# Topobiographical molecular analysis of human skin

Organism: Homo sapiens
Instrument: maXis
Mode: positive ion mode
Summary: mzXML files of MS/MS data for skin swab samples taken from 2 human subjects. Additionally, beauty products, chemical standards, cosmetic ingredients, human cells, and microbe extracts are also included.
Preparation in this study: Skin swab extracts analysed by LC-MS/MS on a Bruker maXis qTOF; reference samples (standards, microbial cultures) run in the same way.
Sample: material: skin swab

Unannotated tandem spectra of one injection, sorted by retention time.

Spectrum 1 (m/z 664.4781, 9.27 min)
Strong, over 33%: 107.9648 115.1068 117.0898 173.1531 231.1842 337.1013 365.1358 495.2591 655.9903 656.4969 657.0035 659.4785 661.4644 662.8729
Medium, 8 to 33%: 241.2019 251.1807 656.8254 658.4718

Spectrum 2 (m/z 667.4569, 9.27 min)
Strong, over 33%: 664.5081 665.0106 665.5127
Medium, 8 to 33%: 115.1097 117.0890 173.1508 233.1721 255.2079 269.7160 353.0739 353.1036 359.0310 365.1312 600.7295 656.4919 657.4989 657.5856 664.1635

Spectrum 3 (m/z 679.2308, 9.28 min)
Strong, over 33%: 337.1023 365.1340
Medium, 8 to 33%: 338.1059 366.1366
Weak, up to 8%: 367.1378

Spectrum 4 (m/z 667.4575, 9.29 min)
Strong, over 33%: 664.5066 665.0087
Medium, 8 to 33%: 115.1104 173.1499 233.1725 655.9987 665.5089
Weak, up to 8%: 231.1937 337.0933 356.7781 365.1350 463.3583 656.5019 658.4805 658.9757 659.4702 664.6812 665.7715

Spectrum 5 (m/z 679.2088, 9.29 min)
Strong, over 33%: 337.1027 365.1329
Medium, 8 to 33%: 338.1065 366.1381
Weak, up to 8%: 367.1374 663.4561 676.5967

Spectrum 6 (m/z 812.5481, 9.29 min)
Strong, over 33%: 809.6132 810.1174 810.6177
Medium, 8 to 33%: 115.1113 117.0853 173.1512 214.1458 269.7186 284.2615 289.2396 330.7362 337.1073 341.2975 349.2566 365.1363 539.9012 726.5035 788.1193

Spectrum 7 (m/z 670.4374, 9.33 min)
Strong, over 33%: 666.9843 667.4865 667.9902
Medium, 8 to 33%: 658.9719 668.4880
Weak, up to 8%: 115.1085 117.0913 173.1541 214.1508 233.1738 301.2135 311.2205 365.1321 622.4156 659.4790 660.0351 666.5179 668.5825

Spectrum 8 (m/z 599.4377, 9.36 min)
Strong, over 33%: 411.3587 412.3618
Medium, 8 to 33%: 141.1139 195.0979 295.1843 337.1129 365.1330 413.3702 597.4301
Weak, up to 8%: 92.0536 107.0465 147.1162 157.0939 206.0827 231.9398 259.1583 343.9803 412.1974

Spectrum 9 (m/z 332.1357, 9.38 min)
Strong, over 33%: 149.0583
Medium, 8 to 33%: 105.0327 150.0619
Weak, up to 8%: 106.0359 107.9643 127.0862 146.0739 149.0810 151.0938 155.1074 177.1220 201.1211 209.1192 210.1180 265.1036 295.2095 296.1900 297.2003

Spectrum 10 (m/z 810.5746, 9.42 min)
Strong, over 33%: 115.1106 117.0887 173.1497 231.1935 233.1754 283.2571 311.2130 795.5262 808.6866
Medium, 8 to 33%: 101.0920 141.1658 184.8892 265.1358 439.2435 446.0617 800.0186 801.0887 804.5528

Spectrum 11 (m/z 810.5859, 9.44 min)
Strong, over 33%: 115.1096 117.0900 173.1507 283.2615 289.2474 291.2119 337.0910 369.2526 807.5344
Medium, 8 to 33%: 174.1560 175.1535 197.9783 255.1539 377.8472 446.3221 799.6137 808.6034 808.6757

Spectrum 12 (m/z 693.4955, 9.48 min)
Strong, over 33%: 107.9627 115.1091 173.1489 200.0903 309.2705 327.7671 337.0960 351.1192 352.1178 355.2399 365.1372 366.1416 386.2917 505.3491 685.0119 685.5156 687.4817 690.5433

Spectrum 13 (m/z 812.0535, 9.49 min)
Strong, over 33%: 809.6140 810.1190
Medium, 8 to 33%: 115.1094 117.0911 173.1499 174.1590 175.1335 197.1120 231.1919 233.1646 247.2074 365.1382 385.2490 753.6536 801.5935 808.6890 809.6943 810.5299

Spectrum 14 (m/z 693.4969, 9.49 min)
Strong, over 33%: 115.1119 117.0893 173.1503 185.1299 231.1956 309.2691 381.1168 685.0150 685.5205 686.0163 687.4868 691.5082
Medium, 8 to 33%: 177.1140 233.1718 327.7592 371.2300 620.1515 691.3721

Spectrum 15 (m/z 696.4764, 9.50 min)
Strong, over 33%: 173.1537 693.5274 694.0287 694.5338
Medium, 8 to 33%: 115.1089 117.0879 215.1565 233.1737 685.0209 685.5200 687.5038
Weak, up to 8%: 337.0994 379.1484 381.1130 393.2628 561.4500 643.9072 693.4061

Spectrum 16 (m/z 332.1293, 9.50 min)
Strong, over 33%: 105.0323 149.0579
Medium, 8 to 33%: 150.0637
Weak, up to 8%: 106.0337 109.1060 109.9633 125.9434 129.9984 151.0707 197.1176 209.1133 309.8875

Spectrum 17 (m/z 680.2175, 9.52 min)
Strong, over 33%: 337.1029 365.1344
Medium, 8 to 33%: 338.1064 366.1356
Weak, up to 8%: 339.1084 367.1413

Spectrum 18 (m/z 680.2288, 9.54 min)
Strong, over 33%: 337.1022 365.1336
Medium, 8 to 33%: 338.1051 366.1375
Weak, up to 8%: 367.1408 551.3180 678.4281

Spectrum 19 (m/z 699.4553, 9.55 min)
Strong, over 33%: 173.1507 214.1534 231.1916 243.1754 696.0041 696.5095 697.0112
Medium, 8 to 33%: 115.1115 117.0869 174.1555 185.1322 272.1966 272.6972 289.2281 301.2113 330.2384 365.1303 697.5062

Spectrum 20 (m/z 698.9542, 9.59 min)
Strong, over 33%: 696.0064 696.5079
Medium, 8 to 33%: 697.0093
Weak, up to 8%: 115.1106 139.0690 163.0773 173.1559 301.2195 337.1029 373.2317 381.0998 417.7989 429.2776 447.8946 473.8596 534.8776 619.4241 695.5148

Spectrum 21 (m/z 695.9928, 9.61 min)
Strong, over 33%: 693.5305 694.0316
Medium, 8 to 33%: 173.1508 231.1908 233.1767 381.1129 685.5266 686.0182
Weak, up to 8%: 101.0953 115.1100 117.0903 174.1556 255.2287 685.0200 687.4981 687.9937 688.4914 692.5280

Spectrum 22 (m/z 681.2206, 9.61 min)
Strong, over 33%: 337.1028 365.1342
Medium, 8 to 33%: 338.1053 366.1381
Weak, up to 8%: 339.1082 367.1377 679.5458

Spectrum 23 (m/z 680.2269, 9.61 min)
Strong, over 33%: 337.1013 365.1339
Medium, 8 to 33%: 338.1043 366.1363
Weak, up to 8%: 339.1044 367.1401 663.4619 677.4244 677.4748 678.5054

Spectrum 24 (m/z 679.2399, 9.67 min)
Strong, over 33%: 337.1012 365.1334 366.1372
Medium, 8 to 33%: 338.1046
Weak, up to 8%: 101.1012 173.1494 269.7156 327.0764 339.1036 352.3679 367.1400 580.4565 677.1328 677.4277 677.5107

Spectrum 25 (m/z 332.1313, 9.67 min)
Strong, over 33%: 149.0582
Medium, 8 to 33%: 105.0312 150.0613
Weak, up to 8%: 106.0333 107.9647 117.0304 121.0673 151.0878 218.9644 235.0934 267.1560 277.1730

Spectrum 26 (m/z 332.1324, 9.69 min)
Strong, over 33%: 149.0580
Medium, 8 to 33%: 105.0320 150.0612
Weak, up to 8%: 107.9668 136.1189 149.0905 191.1455 259.1999 267.1501 295.2190

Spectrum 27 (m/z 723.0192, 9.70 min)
Strong, over 33%: 283.2618 721.3173
Medium, 8 to 33%: 141.1092 173.1556 174.1541 203.1648 233.1697 285.2681 365.1287 429.2674 481.2849 599.2590 675.4684 685.4292 714.4539 720.2203 720.5101 720.6230

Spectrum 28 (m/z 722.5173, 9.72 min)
Strong, over 33%: 115.1089 283.2589 365.1317 381.1076 714.0358 714.5399 720.2234
Medium, 8 to 33%: 117.0909 185.1328 284.2651 297.2690 301.7143 458.8973 477.0289 716.5161 718.6057 719.5349 720.4858

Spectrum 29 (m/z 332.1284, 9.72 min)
Strong, over 33%: 105.0318 149.0579
Medium, 8 to 33%: 106.0333 150.0611 209.1122
Weak, up to 8%: 115.0559 151.0611 169.1930 211.1685 230.0424 235.1333 259.1809 262.0278

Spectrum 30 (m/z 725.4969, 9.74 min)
Strong, over 33%: 722.5508 723.0527 723.5563
Medium, 8 to 33%: 115.1093 173.1511 174.1568 337.1019 714.5347
Weak, up to 8%: 117.0901 175.1564 365.1331 404.8121 543.4136 717.0204 721.3293 721.5518 722.2003 722.3281

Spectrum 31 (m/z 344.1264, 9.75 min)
Strong, over 33%: 163.0731
Medium, 8 to 33%: 105.0328 106.0338 107.9656 174.9347 175.9517 230.0063 277.9219 298.0133
Weak, up to 8%: 162.1104 163.1119 165.0754 192.9365 207.1374 221.1086 261.1066 311.0580 311.2122

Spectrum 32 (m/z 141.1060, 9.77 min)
Strong, over 33%: 112.0861
Medium, 8 to 33%: 98.0701 113.0842 116.9702 122.0449 123.0662 127.9752

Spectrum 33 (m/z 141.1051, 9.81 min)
Strong, over 33%: 112.0853
Medium, 8 to 33%: 116.9718
Weak, up to 8%: 98.0728 98.9577 113.0895 113.9072 117.9788 118.9625 126.9652

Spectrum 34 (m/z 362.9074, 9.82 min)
Strong, over 33%: 105.0312 163.0740 164.0760
Medium, 8 to 33%: 90.9752 106.0362 107.9648 133.0835 158.9632 164.0984 165.0836 190.9202 226.9428 243.0935 316.1948
Weak, up to 8%: 225.0191 266.1826

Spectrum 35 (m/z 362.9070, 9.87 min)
Strong, over 33%: 163.0743 226.9500
Medium, 8 to 33%: 105.0299 106.0368 107.9661 141.1116 155.1990 158.9652 164.0796 165.0753 192.9475 215.8542 232.9372 267.2119 294.9493 321.1208 343.1509 360.1603

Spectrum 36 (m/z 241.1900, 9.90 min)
Strong, over 33%: 105.0288 123.1143 140.1402 150.8924 152.9779 154.8994 165.0114 167.8533 174.8932 197.9112 202.8985 207.9764 209.0128 210.9228 215.9242 216.9552 221.1239 234.9571

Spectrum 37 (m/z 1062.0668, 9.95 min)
Strong, over 33%: 141.1116
Medium, 8 to 33%: 98.0697 112.0813 142.1146
Weak, up to 8%: 139.9919 159.1144 236.1065 297.1788 424.7767 444.0903 518.9458 579.2979 601.3240 670.9233 670.9749 690.9644 853.4326 937.6083

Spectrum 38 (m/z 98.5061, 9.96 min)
Strong, over 33%: 89.0080 90.0055

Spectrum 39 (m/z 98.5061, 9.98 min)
Strong, over 33%: 89.0043

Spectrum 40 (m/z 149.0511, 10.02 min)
Strong, over 33%: 105.0279 149.0515
Medium, 8 to 33%: 129.9998 130.9598 131.9972 140.9445
Weak, up to 8%: 106.0303 110.0007 123.9568 124.0041 124.9979 126.9638 128.0211 128.9473 131.9639 144.9544 146.9552 147.1046
